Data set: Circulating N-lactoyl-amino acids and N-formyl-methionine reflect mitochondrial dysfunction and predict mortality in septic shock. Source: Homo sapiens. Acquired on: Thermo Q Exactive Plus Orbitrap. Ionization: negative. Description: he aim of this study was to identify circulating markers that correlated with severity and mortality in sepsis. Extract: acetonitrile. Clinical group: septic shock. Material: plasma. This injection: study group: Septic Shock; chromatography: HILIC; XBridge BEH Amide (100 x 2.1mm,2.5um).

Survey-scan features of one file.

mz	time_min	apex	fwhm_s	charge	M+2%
150.023	5.66	3.0e5	7	-	-
160.949	5.66	2.9e5	8	-	-
197.033	5.66	2.3e5	5	-	-
334.838	5.66	1.9e5	5	-	-
129.019	5.66	1.3e5	7	-	-
296.882	5.66	1.1e5	6	-	-
175.025	5.66	9.8e4	5	-	-
244.059	5.66	5.5e4	6	-	-
117.019	5.68	4.3e5	4	-	-
203.104	5.68	3.0e5	5	-	-
91.030	5.68	2.2e5	10	-	-
105.019	5.68	2.0e5	5	-	-
92.026	5.68	8.4e4	5	-	-
122.036	5.68	4.5e4	6	-	-
113.036	5.70	6.1e4	8	-	-
418.974	5.71	6.5e5	3	-	-
426.961	5.71	4.9e5	5	-	-
255.056	5.71	4.2e5	7	-	-
364.060	5.73	7.9e5	6	-	-
82.003	5.73	7.8e5	3	-	-
672.971	5.73	6.6e5	7	-	-
508.964	5.73	6.0e5	5	-	-
813.016	5.73	4.3e5	8	-	-
569.006	5.73	3.9e5	5	-	-
836.976	5.73	3.4e5	5	-	-
918.981	5.73	2.1e5	9	-	-
895.019	5.73	1.9e5	7	-	-
97.027	5.75	2.8e5	5	-	-
222.906	5.75	2.4e5	14	-	-
334.049	5.75	2.2e5	6	-	-
280.979	5.75	2.1e5	33	-	-
362.033	5.75	2.0e5	7	-	-
185.043	5.75	1.9e5	21	-	-
568.050	5.77	9.6e5	7	-	-
566.043	5.77	8.5e5	6	-	-
116.972	5.77	7.3e5	34	-	-
650.053	5.77	6.4e5	7	-	-
648.046	5.77	4.4e5	8	-	-
732.056	5.77	3.9e5	6	-	-
221.067	5.77	1.5e5	12	-	-
768.021	5.79	4.7e5	14	-	-
304.841	5.79	3.5e5	11	-	-
962.050	5.79	2.3e5	30	-	-
386.767	5.79	2.2e5	13	-	-
280.031	5.79	1.8e5	5	-	-
798.045	5.81	9.4e5	33	-	-
387.047	5.81	9.3e5	23	-	-
727.019	5.81	5.8e5	9	-	-
79.451	5.81	3.9e5	11	-	-
223.131	5.81	3.9e5	14	-	-
305.052	5.81	3.1e5	15	-	-
645.016	5.81	3.0e5	7	-	-
387.281	5.81	2.7e5	13	-	-
223.038	5.81	2.2e5	9	-	-
821.504	5.81	2.2e5	11	-	-
174.037	5.81	1.9e5	28	-	-
125.993	5.81	1.9e5	15	-	-
99.005	5.81	1.7e5	8	-	-
741.005	5.81	1.7e5	5	-	-
141.005	5.83	9.0e5	15	-	-
468.995	5.83	5.8e5	33	-	-
533.992	5.83	5.8e5	8	-	-
76.257	5.83	4.9e5	34	-	-
891.025	5.83	4.9e5	15	-	-
904.009	5.83	4.9e5	14	-	-
387.006	5.83	4.8e5	9	-	-
305.201	5.83	4.6e5	14	-	-
850.022	5.83	4.3e5	8	2	-
686.017	5.83	4.2e5	7	-	-
387.060	5.83	3.5e5	16	-	-
96.759	5.83	3.4e5	33	-	-
554.040	5.83	3.0e5	10	-	-
792.483	5.83	2.9e5	6	-	-
140.009	5.83	2.4e5	8	-	-
903.509	5.83	1.8e5	6	-	-
88.563	5.83	1.7e5	20	-	-
141.040	5.85	9.1e5	9	-	-
780.000	5.85	7.8e5	16	-	-
717.044	5.85	6.6e5	16	-	-
657.498	5.85	6.4e5	7	-	-
616.497	5.85	5.7e5	10	-	-
809.022	5.85	5.1e5	8	2	-
308.031	5.85	4.4e5	18	-	-
920.045	5.85	4.2e5	10	-	-
386.993	5.85	3.5e5	14	-	-
469.001	5.85	2.9e5	17	-	-
118.969	5.85	2.6e5	20	-	-
628.477	5.85	2.5e5	9	-	-
932.026	5.85	2.2e5	7	-	-
292.011	5.85	2.1e5	15	-	-
669.479	5.85	2.0e5	8	-	-
82.114	5.85	1.8e5	6	-	-
70.451	5.85	1.5e5	11	-	-
469.369	5.85	1.5e5	9	-	-
209.004	5.87	8.8e5	36	-	-
143.024	5.87	7.6e5	28	-	-
822.005	5.87	6.4e5	16	-	-
305.000	5.87	4.9e5	25	-	-
619.020	5.87	3.5e5	32	-	-
121.044	5.87	3.4e5	5	-	-
